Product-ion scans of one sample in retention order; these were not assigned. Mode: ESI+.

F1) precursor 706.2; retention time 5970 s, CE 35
[653.0, 100%]  [659.6, 45%]  [371.0, 33%]
[637.1, 24%]  [664.2, 21%]  [671.0, 19%]
[463.3, 18%]  [379.4, 14%]  [696.2, 13%]
[564.2, 12%]  [305.4, 12%]  [503.4, 12%]
[408.3, 12%]  [417.6, 10%]  [399.1, 10%]
[612.4, 7%]

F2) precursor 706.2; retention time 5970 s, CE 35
[645.8, 100%]  [652.4, 87%]  [463.2, 73%]
[523.6, 62%]  [653.9, 56%]  [549.3, 46%]
[326.7, 31%]  [579.5, 27%]  [517.6, 24%]
[358.5, 24%]

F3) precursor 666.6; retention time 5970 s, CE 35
[650.4, 100%]  [433.3, 90%]  [604.2, 87%]
[649.3, 85%]  [611.5, 79%]  [469.6, 75%]
[302.2, 62%]  [371.1, 52%]  [458.4, 47%]
[607.6, 47%]  [357.2, 44%]  [531.1, 42%]
[621.5, 39%]  [497.5, 37%]  [597.4, 34%]
[572.8, 34%]  [632.8, 31%]  [194.9, 22%]
[610.3, 22%]  [307.0, 22%]  [349.7, 21%]
[279.5, 18%]  [547.6, 16%]  [313.1, 15%]
[539.1, 13%]  [620.5, 12%]

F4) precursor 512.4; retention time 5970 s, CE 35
[495.3, 100%]

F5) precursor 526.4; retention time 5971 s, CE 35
[509.4, 100%]  [508.4, 22%]  [495.5, 10%]
[327.3, 5%]  [473.2, 4%]

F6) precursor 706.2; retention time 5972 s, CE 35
[653.3, 100%]  [688.4, 49%]  [687.3, 29%]
[328.7, 21%]  [573.3, 20%]  [505.0, 20%]
[638.6, 20%]  [607.3, 17%]  [658.4, 13%]
[447.4, 12%]  [571.4, 11%]  [662.8, 9%]
[670.5, 7%]  [637.1, 5%]

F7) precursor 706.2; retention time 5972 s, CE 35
[654.1, 100%]  [657.7, 63%]  [689.6, 42%]
[355.4, 37%]  [671.3, 36%]  [416.5, 35%]
[574.1, 33%]  [703.8, 33%]  [471.5, 29%]
[611.9, 25%]  [525.6, 22%]  [537.6, 22%]
[354.7, 22%]

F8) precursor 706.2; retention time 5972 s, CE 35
[654.9, 100%]  [689.7, 96%]  [618.5, 70%]
[663.3, 69%]  [662.0, 67%]  [597.1, 53%]
[358.9, 43%]  [658.9, 39%]  [655.6, 32%]
[423.3, 31%]  [373.0, 30%]  [672.3, 27%]
[499.6, 24%]  [690.6, 23%]  [449.5, 9%]

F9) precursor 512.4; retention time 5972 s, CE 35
[495.3, 100%]  [389.2, 5%]  [327.4, 5%]
[461.3, 4%]

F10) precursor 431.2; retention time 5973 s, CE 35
[413.4, 100%]  [329.3, 71%]  [397.0, 62%]
[353.5, 45%]  [399.4, 32%]  [412.7, 31%]
[259.3, 26%]  [363.0, 25%]  [215.1, 20%]
[181.0, 20%]  [377.5, 20%]  [343.0, 20%]
[397.6, 17%]  [289.4, 17%]  [299.1, 16%]
[247.1, 15%]  [321.2, 15%]  [361.3, 13%]
[221.4, 13%]  [253.3, 13%]  [315.1, 13%]
[254.1, 12%]  [155.6, 12%]  [390.4, 12%]
[385.1, 11%]  [135.1, 11%]  [303.4, 10%]
[330.2, 10%]

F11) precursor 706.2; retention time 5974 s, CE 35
[653.9, 100%]  [688.2, 31%]  [265.8, 9%]
[561.7, 9%]  [638.2, 8%]  [676.3, 8%]
[633.3, 7%]  [660.9, 6%]  [251.1, 6%]
[675.0, 6%]  [528.8, 5%]  [505.0, 5%]
[660.0, 5%]  [360.3, 5%]  [545.5, 5%]
[706.5, 4%]

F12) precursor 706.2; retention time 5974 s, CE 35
[637.2, 100%]  [669.0, 100%]  [689.4, 93%]
[654.8, 75%]  [673.3, 57%]  [659.4, 48%]
[371.3, 27%]  [427.4, 24%]  [241.9, 24%]
[639.0, 23%]  [403.1, 17%]  [413.2, 17%]
[677.6, 17%]  [545.4, 11%]

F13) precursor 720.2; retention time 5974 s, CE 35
[653.0, 100%]  [504.8, 27%]  [489.0, 13%]
[637.0, 13%]  [670.3, 13%]  [357.2, 12%]
[371.1, 11%]  [415.0, 9%]  [223.1, 8%]
[327.1, 8%]  [689.5, 7%]  [283.2, 7%]
[430.9, 7%]  [701.6, 6%]  [702.4, 5%]
[615.2, 5%]  [444.8, 4%]  [579.1, 4%]
[682.7, 4%]  [671.1, 4%]

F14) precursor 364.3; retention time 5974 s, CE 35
[346.3, 100%]  [347.4, 42%]  [135.0, 19%]
[350.2, 18%]  [169.0, 17%]  [165.0, 17%]
[133.3, 16%]  [237.1, 16%]  [259.0, 14%]
[333.1, 14%]  [225.0, 13%]  [304.1, 10%]
[124.8, 10%]  [120.9, 6%]  [150.9, 5%]
[321.2, 5%]  [328.7, 5%]  [241.1, 5%]

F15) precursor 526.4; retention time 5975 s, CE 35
[509.4, 100%]  [482.4, 18%]  [194.9, 11%]
[454.7, 10%]  [483.6, 9%]  [491.6, 7%]
[472.4, 6%]  [452.3, 5%]  [221.3, 5%]
[492.5, 5%]  [481.6, 4%]

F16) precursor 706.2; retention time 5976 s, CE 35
[690.8, 100%]  [658.5, 62%]  [654.9, 44%]
[653.9, 35%]  [672.2, 30%]  [504.8, 28%]
[663.0, 21%]  [391.0, 18%]  [414.9, 16%]
[630.2, 14%]  [397.6, 14%]  [560.2, 13%]
[616.5, 12%]  [572.6, 11%]  [350.3, 11%]
[618.3, 11%]  [507.0, 11%]  [447.0, 10%]
[644.0, 10%]  [241.0, 10%]  [451.3, 10%]
[373.4, 9%]  [341.2, 8%]  [359.4, 8%]
[620.4, 8%]  [372.1, 8%]  [577.4, 7%]
[364.8, 7%]

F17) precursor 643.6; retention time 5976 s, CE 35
[303.0, 100%]  [625.2, 93%]  [571.5, 84%]
[614.5, 47%]  [461.1, 42%]  [534.5, 39%]
[555.4, 38%]  [446.3, 38%]

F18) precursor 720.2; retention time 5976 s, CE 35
[653.2, 100%]  [652.5, 78%]  [637.0, 70%]
[415.0, 43%]  [341.5, 37%]  [701.5, 36%]
[521.4, 30%]  [453.7, 27%]  [401.1, 22%]
[370.8, 17%]  [431.0, 15%]  [547.5, 14%]
[684.2, 13%]  [562.9, 13%]  [445.4, 12%]
[505.3, 10%]  [221.0, 9%]  [489.1, 9%]
[621.5, 8%]  [449.4, 8%]  [512.3, 7%]
[436.1, 7%]  [660.5, 7%]  [526.7, 5%]

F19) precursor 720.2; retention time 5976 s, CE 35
[654.2, 100%]  [415.3, 46%]  [653.5, 39%]
[490.2, 35%]  [356.2, 24%]  [638.3, 21%]
[506.0, 16%]  [416.2, 15%]  [401.2, 9%]
[445.0, 9%]  [580.2, 8%]  [636.9, 7%]
[505.0, 7%]  [327.2, 6%]  [433.0, 6%]
[573.5, 6%]  [298.1, 6%]  [330.3, 6%]
[703.3, 4%]  [281.4, 4%]

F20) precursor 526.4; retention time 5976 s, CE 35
[509.3, 100%]  [327.2, 22%]  [315.1, 7%]
[309.3, 4%]  [461.9, 4%]

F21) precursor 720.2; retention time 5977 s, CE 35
[653.0, 100%]  [505.0, 21%]  [415.0, 14%]
[670.3, 11%]  [371.2, 9%]  [341.3, 8%]
[636.9, 6%]  [579.0, 6%]  [489.1, 5%]
[685.2, 5%]  [445.4, 5%]  [357.1, 4%]
[522.9, 4%]

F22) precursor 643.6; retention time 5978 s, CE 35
[536.2, 100%]  [568.9, 68%]  [625.4, 45%]
[583.9, 32%]  [539.9, 27%]  [379.1, 20%]
[611.4, 18%]

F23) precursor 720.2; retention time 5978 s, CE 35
[653.9, 100%]  [653.0, 69%]  [504.7, 32%]
[445.5, 22%]  [637.2, 21%]  [489.4, 18%]
[505.8, 18%]  [370.9, 15%]  [296.8, 15%]
[638.1, 13%]  [283.0, 11%]  [703.3, 11%]
[376.1, 11%]  [416.0, 10%]  [449.3, 10%]
[490.2, 10%]  [671.6, 9%]  [342.4, 9%]
[328.3, 9%]  [402.1, 7%]  [356.7, 7%]
[523.9, 7%]  [385.8, 7%]  [358.0, 7%]
[355.0, 7%]  [284.0, 6%]  [600.5, 6%]
[273.4, 5%]

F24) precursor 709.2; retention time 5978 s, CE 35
[690.4, 100%]  [655.9, 57%]  [321.1, 35%]
[306.4, 28%]  [356.4, 19%]  [708.9, 18%]
[663.0, 15%]  [484.4, 15%]  [649.4, 14%]
[691.2, 13%]  [678.0, 12%]

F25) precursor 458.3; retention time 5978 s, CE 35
[439.3, 100%]  [440.1, 67%]  [427.1, 41%]
[409.5, 27%]  [360.5, 26%]  [280.9, 21%]
[207.4, 21%]  [235.0, 21%]  [240.2, 19%]
[167.0, 18%]  [208.0, 18%]  [354.9, 18%]
[312.4, 15%]  [315.1, 13%]  [405.1, 11%]
[268.7, 11%]  [186.1, 11%]  [328.1, 10%]
[441.6, 10%]  [373.0, 10%]  [422.2, 9%]
[293.2, 6%]  [244.1, 6%]  [353.4, 5%]

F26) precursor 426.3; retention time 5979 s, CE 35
[408.4, 100%]  [364.3, 18%]  [206.2, 16%]
[390.2, 14%]  [281.1, 14%]  [283.6, 13%]
[263.2, 13%]  [346.3, 11%]  [165.1, 9%]
[332.4, 9%]  [409.0, 9%]  [195.2, 9%]
[391.0, 9%]  [398.3, 8%]  [252.3, 8%]
[381.0, 7%]  [313.9, 7%]  [227.1, 6%]
[324.5, 6%]  [177.2, 6%]  [388.5, 5%]

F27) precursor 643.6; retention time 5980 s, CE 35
[548.2, 100%]  [594.4, 87%]  [463.4, 67%]
[495.9, 59%]  [363.6, 56%]  [626.0, 46%]
[372.1, 34%]  [337.6, 32%]  [616.9, 31%]
[585.4, 27%]  [328.1, 16%]

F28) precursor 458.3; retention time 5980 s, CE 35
[440.2, 100%]  [430.4, 81%]  [441.4, 78%]
[259.1, 71%]  [231.3, 61%]  [409.4, 54%]
[417.3, 49%]  [281.4, 47%]  [288.8, 44%]
[355.8, 30%]  [388.4, 24%]  [368.4, 21%]
[391.0, 17%]  [427.1, 15%]

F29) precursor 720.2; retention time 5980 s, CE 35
[654.0, 100%]  [504.8, 21%]  [652.9, 19%]
[506.0, 16%]  [385.0, 11%]  [401.1, 10%]
[637.9, 10%]  [432.1, 8%]  [416.2, 7%]
[370.9, 6%]  [489.3, 5%]  [430.9, 5%]
[695.2, 4%]  [355.1, 4%]  [636.2, 4%]
[449.0, 4%]

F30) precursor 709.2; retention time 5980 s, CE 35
[655.9, 100%]  [619.0, 83%]  [651.2, 79%]
[538.6, 71%]  [495.0, 61%]  [663.4, 58%]
[664.5, 57%]  [637.6, 55%]  [655.1, 54%]
[691.7, 53%]  [673.8, 50%]  [508.1, 43%]
[433.4, 42%]  [514.3, 36%]  [337.1, 34%]
[545.4, 31%]  [562.5, 31%]  [652.8, 29%]
[486.5, 26%]  [649.1, 26%]  [471.5, 26%]
[300.1, 25%]  [623.8, 24%]  [487.4, 24%]
[220.4, 24%]  [453.0, 21%]  [596.3, 21%]
[624.8, 20%]

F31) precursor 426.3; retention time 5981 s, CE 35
[408.3, 100%]  [150.9, 34%]  [244.2, 20%]
[357.1, 18%]  [366.2, 17%]  [377.1, 16%]
[302.6, 12%]  [359.1, 10%]  [327.2, 10%]
[253.3, 8%]  [352.3, 7%]  [355.0, 7%]
[227.3, 4%]

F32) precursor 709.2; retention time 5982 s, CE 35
[655.9, 100%]  [507.8, 76%]  [691.7, 37%]
[659.9, 34%]  [672.9, 28%]  [665.3, 26%]
[630.3, 18%]  [677.0, 15%]  [541.1, 14%]
[479.3, 14%]  [689.5, 11%]  [634.2, 8%]
[308.8, 8%]  [279.3, 6%]

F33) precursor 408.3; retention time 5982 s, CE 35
[390.3, 100%]  [251.4, 59%]  [157.1, 59%]
[373.5, 54%]  [265.1, 53%]  [279.1, 45%]
[285.3, 45%]  [243.0, 35%]  [359.0, 33%]
[319.3, 29%]  [329.1, 21%]  [377.5, 20%]
[169.2, 20%]  [341.0, 19%]  [165.4, 17%]
[322.5, 15%]  [345.5, 14%]  [339.2, 11%]
[354.5, 11%]  [347.0, 10%]

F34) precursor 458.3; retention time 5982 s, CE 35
[364.4, 100%]  [381.0, 81%]  [415.1, 79%]
[293.0, 63%]  [367.0, 51%]  [356.2, 46%]
[413.2, 33%]  [440.0, 30%]  [407.8, 29%]

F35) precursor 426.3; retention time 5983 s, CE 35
[408.2, 100%]  [362.1, 35%]  [390.9, 30%]
[409.1, 27%]  [395.1, 21%]  [378.4, 18%]
[332.3, 15%]  [365.3, 13%]  [197.0, 11%]
[301.5, 11%]  [175.3, 10%]  [285.1, 10%]
[339.2, 9%]  [201.0, 8%]  [179.1, 7%]
[364.2, 7%]  [171.2, 6%]  [357.3, 6%]
[147.0, 5%]  [412.2, 4%]  [313.2, 4%]
[382.3, 4%]

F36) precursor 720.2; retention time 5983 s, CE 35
[654.9, 100%]  [637.8, 70%]  [506.5, 50%]
[638.9, 33%]  [654.1, 32%]  [429.0, 26%]
[662.6, 26%]  [328.0, 25%]  [318.8, 25%]
[507.1, 25%]  [444.8, 23%]  [704.0, 20%]
[355.5, 20%]  [432.2, 17%]  [403.4, 16%]
[243.2, 15%]  [433.1, 13%]  [672.5, 11%]
[207.1, 10%]  [356.5, 10%]  [445.7, 7%]
[533.6, 7%]  [357.6, 6%]  [417.1, 6%]

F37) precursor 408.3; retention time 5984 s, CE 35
[359.2, 100%]  [390.3, 77%]  [233.2, 60%]
[341.3, 55%]  [363.1, 51%]  [175.2, 50%]
[156.9, 41%]  [241.3, 34%]  [267.5, 32%]
[265.5, 29%]  [119.0, 22%]  [391.2, 22%]
[297.4, 21%]  [230.9, 18%]  [352.5, 17%]
[343.5, 17%]  [355.4, 15%]  [376.9, 15%]

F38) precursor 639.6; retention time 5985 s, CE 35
[621.4, 100%]  [407.0, 36%]  [389.5, 34%]
[611.8, 27%]  [321.4, 19%]  [387.1, 19%]
[611.2, 19%]  [604.3, 15%]  [590.4, 14%]
[449.7, 14%]  [505.3, 11%]  [417.3, 7%]
[507.5, 6%]  [189.0, 6%]  [373.3, 6%]
[582.0, 6%]  [415.3, 5%]  [371.4, 5%]
[622.8, 5%]  [622.1, 4%]  [618.4, 4%]

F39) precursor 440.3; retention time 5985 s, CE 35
[422.3, 100%]  [423.2, 51%]  [404.9, 40%]
[421.4, 29%]  [295.1, 22%]  [189.0, 19%]
[206.8, 18%]  [298.1, 16%]  [326.1, 15%]
[255.1, 11%]  [346.5, 9%]  [292.5, 9%]
[277.1, 9%]  [353.3, 9%]  [283.6, 8%]
[409.0, 8%]  [130.8, 7%]  [221.0, 7%]
[341.3, 6%]  [268.3, 5%]  [362.2, 5%]
[230.2, 5%]  [369.4, 5%]  [371.2, 5%]
[271.2, 5%]

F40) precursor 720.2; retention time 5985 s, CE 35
[655.0, 100%]  [703.7, 53%]  [506.9, 44%]
[315.2, 41%]  [479.5, 31%]  [285.1, 27%]
[670.6, 23%]  [491.2, 23%]  [416.9, 22%]
[482.4, 21%]  [634.0, 21%]  [638.3, 20%]
[592.7, 20%]  [373.0, 20%]  [433.1, 17%]
[358.9, 16%]  [653.9, 15%]  [250.0, 13%]
[430.6, 13%]  [657.9, 13%]  [448.1, 11%]
[403.4, 7%]

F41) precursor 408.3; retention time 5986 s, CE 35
[377.3, 100%]  [390.2, 89%]  [355.3, 48%]
[358.9, 40%]  [391.2, 39%]  [291.3, 25%]
[240.2, 24%]  [183.2, 15%]  [373.3, 13%]
[323.7, 13%]  [358.1, 13%]  [313.3, 12%]
[342.9, 11%]  [153.1, 10%]  [247.3, 10%]
[362.9, 10%]  [257.1, 9%]  [299.2, 9%]
[187.3, 8%]  [324.8, 8%]  [163.4, 6%]
[319.4, 6%]  [354.3, 6%]  [145.1, 5%]
[192.2, 5%]  [239.3, 5%]  [344.8, 4%]
[400.2, 4%]

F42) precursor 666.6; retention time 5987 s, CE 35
[626.0, 100%]  [607.8, 39%]  [610.7, 37%]
[648.9, 29%]  [564.3, 25%]  [355.2, 15%]
[605.6, 12%]  [380.9, 11%]  [617.2, 10%]

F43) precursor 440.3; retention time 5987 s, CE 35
[422.1, 100%]  [405.0, 45%]  [339.3, 30%]
[390.8, 28%]  [167.2, 23%]  [423.3, 20%]
[381.3, 20%]  [283.1, 19%]  [165.1, 18%]
[386.8, 18%]  [170.9, 18%]  [209.6, 14%]
[160.9, 13%]  [383.6, 12%]  [387.5, 12%]
[240.2, 12%]  [389.9, 12%]  [257.2, 10%]
[177.1, 10%]  [362.2, 9%]  [331.0, 8%]
[277.1, 8%]  [137.8, 8%]  [213.1, 8%]
[263.3, 7%]  [369.2, 6%]  [253.5, 5%]
[197.5, 5%]

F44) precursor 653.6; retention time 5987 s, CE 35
[637.1, 100%]  [599.3, 27%]  [549.3, 26%]
[635.8, 23%]  [369.3, 21%]  [415.0, 20%]
[371.4, 17%]  [635.0, 16%]  [461.1, 15%]
[323.4, 11%]  [413.6, 8%]  [367.4, 8%]
[553.6, 6%]  [582.4, 6%]  [604.6, 6%]
[205.3, 5%]  [229.2, 5%]  [579.5, 4%]
[412.9, 4%]  [575.5, 4%]  [401.1, 4%]

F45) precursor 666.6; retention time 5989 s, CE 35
[648.3, 100%]  [564.2, 54%]  [530.9, 30%]
[522.5, 28%]  [309.6, 26%]  [649.0, 23%]
[456.4, 19%]  [582.6, 17%]  [631.6, 17%]
[307.4, 15%]

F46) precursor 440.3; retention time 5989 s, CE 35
[422.1, 100%]  [423.2, 25%]  [393.6, 20%]
[404.1, 16%]  [357.4, 15%]  [387.1, 15%]
[195.0, 13%]  [395.6, 12%]  [405.5, 12%]
[348.0, 12%]  [386.2, 12%]  [353.2, 12%]
[281.0, 11%]  [286.9, 11%]  [312.2, 7%]
[236.8, 6%]  [408.0, 6%]  [286.0, 6%]
[391.3, 5%]  [163.2, 5%]  [152.9, 5%]
[193.4, 5%]  [424.7, 4%]  [394.3, 4%]

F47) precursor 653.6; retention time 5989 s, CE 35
[636.9, 100%]  [635.1, 46%]  [549.0, 38%]
[635.7, 37%]  [280.9, 30%]  [307.1, 14%]
[389.2, 14%]  [409.5, 14%]  [415.3, 11%]
[383.2, 10%]  [229.1, 7%]  [623.6, 6%]
[541.5, 5%]  [469.9, 5%]  [543.5, 4%]

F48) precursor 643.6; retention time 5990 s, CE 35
[627.3, 100%]  [355.2, 82%]  [523.1, 56%]
[626.4, 44%]  [594.7, 31%]  [609.3, 24%]
[429.4, 14%]  [431.5, 13%]  [614.2, 12%]
[481.5, 11%]  [350.4, 10%]  [601.3, 9%]
[457.8, 7%]  [484.3, 7%]  [591.3, 7%]
[190.9, 7%]  [298.8, 7%]  [446.5, 6%]

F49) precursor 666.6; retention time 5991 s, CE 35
[648.5, 100%]  [464.9, 96%]  [650.3, 91%]
[496.5, 85%]  [620.3, 62%]  [647.7, 58%]
[617.8, 44%]  [581.2, 30%]  [635.3, 27%]
[633.4, 27%]  [566.6, 21%]

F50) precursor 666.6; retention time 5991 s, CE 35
[649.4, 100%]  [484.7, 62%]  [586.3, 41%]
[621.1, 35%]  [612.7, 29%]  [597.4, 26%]
[632.8, 22%]  [385.3, 21%]  [639.2, 19%]
[611.2, 16%]  [613.7, 15%]  [335.6, 14%]
[312.4, 10%]  [441.4, 10%]  [388.1, 10%]
[599.9, 9%]  [521.2, 9%]  [469.6, 8%]
[631.5, 8%]  [343.0, 6%]  [445.4, 6%]
[418.8, 6%]  [650.5, 5%]  [271.0, 5%]
[457.1, 5%]

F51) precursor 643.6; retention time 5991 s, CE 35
[523.6, 100%]  [240.5, 81%]  [207.2, 70%]
[522.7, 51%]  [199.1, 49%]  [613.1, 37%]
[289.3, 29%]  [210.1, 23%]  [545.2, 21%]
[609.1, 16%]  [594.4, 16%]

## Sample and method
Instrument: LTQ-FT (Thermo Fisher Scientific)
This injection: blank or medium control
Study: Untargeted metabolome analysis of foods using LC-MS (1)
